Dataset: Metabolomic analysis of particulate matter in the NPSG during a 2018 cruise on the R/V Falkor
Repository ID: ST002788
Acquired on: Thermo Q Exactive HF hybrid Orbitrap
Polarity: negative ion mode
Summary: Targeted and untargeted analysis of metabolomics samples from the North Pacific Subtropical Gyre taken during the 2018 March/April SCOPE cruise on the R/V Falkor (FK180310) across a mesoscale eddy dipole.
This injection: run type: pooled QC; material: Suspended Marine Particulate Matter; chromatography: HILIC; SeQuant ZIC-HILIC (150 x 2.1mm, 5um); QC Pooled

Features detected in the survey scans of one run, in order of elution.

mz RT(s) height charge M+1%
88.003 5 3.7e5 - -
87.019 5 1.7e5 - -
127.039 5 1.7e5 - -
112.998 5 1.2e5 - -
63.991 5 1.1e5 - -
138.030 5 9.7e4 - -
140.046 5 9.5e4 - -
110.024 5 8.7e4 - -
185.154 5 8.4e4 - -
68.024 5 7.8e4 - -
100.003 5 6.6e4 - -
205.159 5 6.3e4 - -
94.913 5 5.3e4 - -
74.023 7 5.5e5 - -
85.998 9 5.5e5 - -
195.905 9 2.3e5 - -
75.008 9 2.1e5 - -
227.366 10 2.4e5 - -
187.097 10 1.8e5 - -
89.060 10 1.7e5 - -
111.019 11 1.9e5 - -
110.071 11 1.8e5 - -
97.039 11 9.8e4 - -
271.119 14 1.7e5 - -
74.992 15 5.6e5 - -
60.967 15 5.2e5 - -
171.102 15 1.7e5 - -
233.103 15 1.6e5 - -
129.018 15 1.4e5 - -
76.990 17 1.1e5 - -
159.067 18 5.5e5 - -
186.078 18 5.0e5 - -
124.050 18 4.3e5 - -
175.062 18 3.9e5 - -
198.078 18 3.7e5 - -
146.071 18 3.1e5 - -
121.040 18 2.1e5 - -
172.062 18 2.1e5 - -
239.140 18 1.3e5 - -
60.957 19 3.3e5 - -
219.123 19 1.7e5 - -
227.201 19 1.2e5 - -
61.002 19 5.5e5 - -
73.028 19 4.0e5 - -
155.070 19 1.7e5 - -
105.959 20 1.8e5 - -
263.114 20 1.3e5 - -
157.015 20 1.0e5 - -
128.034 22 1.2e5 - -
278.132 22 9.1e4 - -
140.965 22 2.3e5 - -
185.154 22 1.6e5 - -
307.140 22 1.4e5 - -
227.358 25 2.6e5 - -
96.008 26 2.1e5 - -
60.957 26 2.1e5 - -
116.024 26 2.0e5 - -
215.105 27 5.4e5 - -
112.051 27 5.3e5 - -
172.062 27 5.2e5 - -
87.008 27 5.1e5 - -
117.019 27 5.1e5 - -
111.055 27 5.0e5 - -
84.019 27 4.9e5 - -
202.073 27 4.9e5 - -
190.073 27 4.9e5 - -
134.071 27 4.8e5 - -
137.035 27 4.8e5 - -
160.062 27 4.8e5 - -
189.077 27 4.7e5 - -
119.024 27 4.7e5 - -
213.089 27 4.6e5 - -
191.093 27 4.4e5 - -
216.089 27 4.4e5 - -
127.050 27 4.3e5 - -
121.040 27 3.9e5 - -
174.078 27 3.9e5 - -
187.062 27 3.9e5 - -
203.092 27 3.6e5 - -
164.046 27 3.5e5 - -
114.019 27 3.3e5 - -
146.071 27 2.9e5 - -
201.077 27 2.7e5 - -
84.008 27 2.3e5 - -
214.110 27 2.1e5 - -
347.171 28 2.2e5 - -
305.125 28 1.7e5 - -
72.008 28 1.1e5 - -
303.145 29 1.5e5 - -
245.139 29 1.1e5 - -
162.959 29 9.6e4 - -
293.176 30 2.2e5 - -
61.027 31 3.0e5 - -
61.002 32 3.1e5 - -
241.108 33 1.7e5 - -
155.070 34 1.6e5 - -
96.976 36 2.6e5 - -
121.028 37 1.3e5 - -
150.030 38 1.2e5 - -
80.964 38 4.5e5 - -
100.039 38 2.3e5 - -
227.351 38 2.2e5 - -
60.974 38 1.9e5 - -
134.960 39 1.1e5 - -
275.150 39 1.1e5 - -
191.093 40 1.2e5 - -
61.009 41 1.8e5 - -
227.092 41 1.2e5 - -
60.978 42 1.6e5 - -
229.108 42 1.4e5 - -
391.198 43 1.1e5 - -
315.145 43 9.1e4 - -
80.011 44 1.3e5 - -
117.091 45 1.4e5 - -
241.108 45 1.2e5 - -
131.035 46 3.6e5 - -
273.098 46 1.7e5 - -
116.024 46 1.6e5 - -
60.974 46 1.5e5 - -
199.170 47 4.8e5 - -
263.113 47 1.9e5 - -
128.034 47 1.5e5 - -
65.013 49 5.4e5 - -
60.870 49 5.4e5 - -
61.036 49 2.8e5 - -
125.035 49 2.2e5 - -
191.093 49 1.7e5 - -
72.008 49 1.5e5 - -
74.024 49 1.4e5 - -
68.013 50 4.7e5 - -
60.974 51 1.5e5 - -
303.145 51 1.2e5 - -
214.080 52 1.1e5 - -
157.051 53 3.4e5 - -
187.061 53 1.8e5 - -
147.067 53 5.3e5 - -
136.051 53 5.1e5 - -
66.009 53 4.8e5 - -
108.019 53 3.9e5 - -
118.040 53 3.7e5 - -
146.071 53 3.0e5 - -
162.066 53 2.8e5 - -
95.024 53 2.3e5 - -
134.071 53 1.9e5 - -
189.077 53 1.9e5 - -
135.067 53 1.8e5 - -
172.062 53 1.4e5 - -
213.073 53 1.4e5 - -
185.154 53 1.3e5 - -
227.129 54 1.1e5 - -
90.009 55 4.4e5 - -
216.089 55 2.2e5 - -
93.008 55 2.1e5 - -
149.046 55 1.9e5 - -
146.035 55 1.5e5 - -
151.062 55 1.3e5 - -
183.066 55 1.1e5 - -
105.959 56 1.9e5 - -
76.990 56 1.3e5 - -
115.039 56 1.2e5 - -
128.034 57 9.4e4 - -
96.008 58 1.0e5 - -
198.078 59 2.0e5 - -
171.067 60 3.9e5 - -
127.039 60 2.0e5 - -
129.091 60 1.6e5 - -
164.082 60 1.1e5 - -
123.055 61 4.9e5 - -
111.055 61 4.4e5 - -
135.067 61 1.4e5 - -
61.027 62 3.0e5 - -
273.098 63 1.3e5 - -
227.344 64 2.1e5 - -
101.023 64 1.7e5 - -
117.091 64 1.4e5 - -
132.983 64 1.3e5 - -
155.070 64 1.1e5 - -
134.960 64 1.0e5 - -
180.957 65 1.7e5 - -
121.028 66 1.2e5 - -
149.994 67 1.9e5 - -
219.124 67 1.5e5 - -
199.097 67 1.1e5 - -
61.004 68 1.6e5 - -
293.124 68 1.0e5 - -
287.114 68 9.4e4 - -
201.113 69 1.1e5 - -
61.009 70 2.2e5 - -
60.979 70 1.4e5 - -
80.916 70 1.3e5 - -
246.930 70 1.3e5 - -
278.133 70 1.2e5 - -
105.935 70 9.4e4 - -
60.974 71 1.9e5 - -
61.027 72 2.7e5 - -
61.010 73 1.9e5 - -
227.092 73 1.1e5 - -
261.135 73 9.9e4 - -
171.102 74 1.6e5 - -
146.035 74 1.2e5 - -
315.145 74 1.1e5 - -
166.050 74 1.1e5 - -
108.056 75 5.3e5 - -
61.017 75 5.0e5 - -
134.071 75 1.4e5 - -
121.028 75 1.3e5 - -
101.023 75 7.5e4 - -
131.035 76 3.4e5 - -
146.071 76 2.0e5 - -
271.119 76 1.8e5 - -
241.108 76 1.1e5 - -
165.077 76 1.1e5 - -
336.328 77 1.9e5 - -
229.108 77 1.2e5 - -
263.114 77 1.2e5 - -
76.990 78 1.4e5 - -
375.203 78 1.2e5 - -
113.060 78 1.1e5 - -
61.027 79 2.7e5 - -
227.338 79 2.0e5 - -
75.993 79 1.2e5 - -
80.011 79 1.1e5 - -
239.140 80 1.2e5 - -
162.066 81 1.8e5 - -
172.062 81 1.4e5 - -
128.034 81 1.1e5 - -
229.144 81 1.0e5 - -
157.015 82 9.4e4 - -
227.201 83 1.4e5 - -
108.056 84 4.6e5 - -
61.017 84 3.6e5 - -
235.082 84 1.0e5 - -
273.099 84 1.2e5 - -
61.027 85 3.1e5 - -
307.140 85 8.9e4 - -
80.916 86 1.3e5 - -
173.957 86 1.2e5 - -
247.082 86 1.0e5 - -
95.979 87 4.0e5 - -
136.076 87 1.3e5 - -
562.874 87 1.2e5 - -
115.039 88 1.3e5 - -
315.145 89 1.2e5 - -
157.051 91 3.9e5 - -
133.051 91 3.6e5 - -
96.056 91 2.8e5 - -
132.983 91 1.4e5 - -
162.066 92 2.2e5 - -
100.039 92 1.8e5 - -
135.067 92 1.6e5 - -
257.103 92 1.6e5 - -
164.082 92 9.1e4 - -
287.114 92 8.2e4 - -
144.964 93 2.0e5 - -
68.013 94 5.4e5 - -
124.051 94 4.6e5 - -
81.045 94 4.3e5 - -
186.078 94 4.0e5 - -
110.035 94 3.7e5 - -
118.040 94 3.7e5 - -
108.019 94 3.2e5 - -
95.024 94 3.1e5 - -
147.067 94 2.6e5 - -
198.078 94 2.4e5 - -
75.008 94 2.2e5 - -
134.071 94 2.0e5 - -
111.019 94 1.9e5 - -
149.046 94 1.9e5 - -
144.056 94 1.9e5 - -
189.077 94 1.8e5 - -
391.198 94 1.6e5 - -
67.029 94 1.3e5 - -
96.008 94 1.3e5 - -
161.046 94 9.8e4 - -
108.056 95 5.7e5 - -
136.051 95 5.5e5 - -
121.051 95 5.4e5 - -
65.997 95 5.3e5 - -
123.055 95 5.1e5 - -
148.051 95 5.1e5 - -
66.009 95 5.0e5 - -
134.035 95 4.9e5 - -
150.066 95 4.1e5 - -
111.055 95 3.8e5 - -
163.062 95 3.7e5 - -
122.035 95 3.6e5 - -
131.035 95 3.5e5 - -
107.024 95 3.2e5 - -
99.019 95 3.1e5 - -
138.066 95 2.8e5 - -
125.035 95 2.5e5 - -
97.040 95 1.9e5 - -
165.077 95 1.6e5 - -
152.046 95 1.1e5 - -
229.108 95 9.7e4 - -
61.017 96 4.1e5 - -
61.004 97 1.5e5 - -
275.150 97 1.1e5 - -
60.967 98 3.2e5 - -
284.268 98 2.3e5 - -
84.008 98 1.5e5 - -
134.960 98 1.2e5 - -
227.333 99 2.1e5 - -
93.008 99 1.8e5 - -
61.010 99 1.5e5 - -
213.073 99 1.4e5 - -
136.076 99 1.1e5 - -
157.015 100 1.2e5 - -
60.957 101 2.2e5 - -
307.140 101 1.4e5 - -
121.028 101 1.1e5 - -
171.138 102 2.3e5 - -
165.040 102 1.4e5 - -
209.094 103 2.8e5 - -
227.201 103 1.2e5 - -
191.093 104 1.2e5 - -
166.050 104 1.1e5 - -
60.980 105 1.9e5 - -
61.008 105 1.5e5 - -
105.935 105 1.2e5 - -
311.169 105 1.1e5 - -
246.930 105 8.4e4 - -
155.070 107 1.4e5 - -
185.154 108 1.3e5 - -
143.107 109 5.0e5 - -
201.113 109 1.8e5 - -
80.011 109 1.2e5 - -
108.019 112 3.9e5 - -
113.034 112 1.4e5 - -
128.034 112 1.0e5 - -
61.036 114 2.3e5 - -
229.108 114 1.3e5 - -
75.993 114 1.1e5 - -
76.990 115 1.4e5 - -
305.125 115 1.1e5 - -
117.091 115 9.4e4 - -
213.149 116 3.1e5 - -
242.176 116 2.4e5 - -
229.144 116 1.1e5 - -
299.150 116 9.7e4 - -
111.055 117 3.8e5 - -
129.091 117 2.3e5 - -
137.035 117 1.5e5 - -
101.034 117 8.8e4 - -
160.911 118 2.5e5 - -
227.329 118 2.3e5 - -
120.056 119 5.2e5 - -
136.051 119 4.7e5 - -
121.051 119 4.7e5 - -
150.066 119 4.2e5 - -
133.051 119 4.1e5 - -
157.051 119 4.0e5 - -
163.062 119 3.7e5 - -
66.009 119 3.1e5 - -
186.078 119 3.0e5 - -
107.024 119 2.9e5 - -
138.066 119 2.7e5 - -
75.008 119 2.6e5 - -
69.008 119 2.6e5 - -
125.035 119 2.3e5 - -
187.061 119 2.2e5 - -
149.046 119 2.1e5 - -
162.066 119 2.0e5 - -
97.040 119 2.0e5 - -
134.071 119 1.7e5 - -
96.008 119 1.5e5 - -
152.046 119 1.4e5 - -
127.050 119 9.9e4 - -
225.089 119 8.2e4 - -
119.024 119 7.1e4 - -
105.045 120 5.4e5 - -
130.040 120 5.1e5 - -
171.067 120 5.0e5 - -
131.035 120 4.2e5 - -
148.051 120 4.0e5 - -
118.040 120 3.4e5 - -
159.067 120 3.2e5 - -
110.035 120 3.1e5 - -
146.071 120 2.8e5 - -
189.077 120 2.7e5 - -
175.061 120 2.5e5 - -
96.056 120 2.5e5 - -
198.078 120 2.3e5 - -
207.012 120 2.0e5 - -
144.056 120 2.0e5 - -
90.009 120 2.0e5 - -
80.916 120 1.5e5 - -
200.094 120 1.3e5 - -
160.051 120 1.2e5 - -
162.959 120 1.0e5 - -
133.040 120 9.4e4 - -
117.928 121 8.0e4 - -
287.114 122 1.3e5 - -
111.044 122 1.1e5 - -
121.040 123 1.8e5 - -
191.093 123 1.3e5 - -
205.072 123 1.2e5 - -
132.983 123 1.0e5 - -
134.035 124 4.1e5 - -
81.045 124 4.0e5 - -
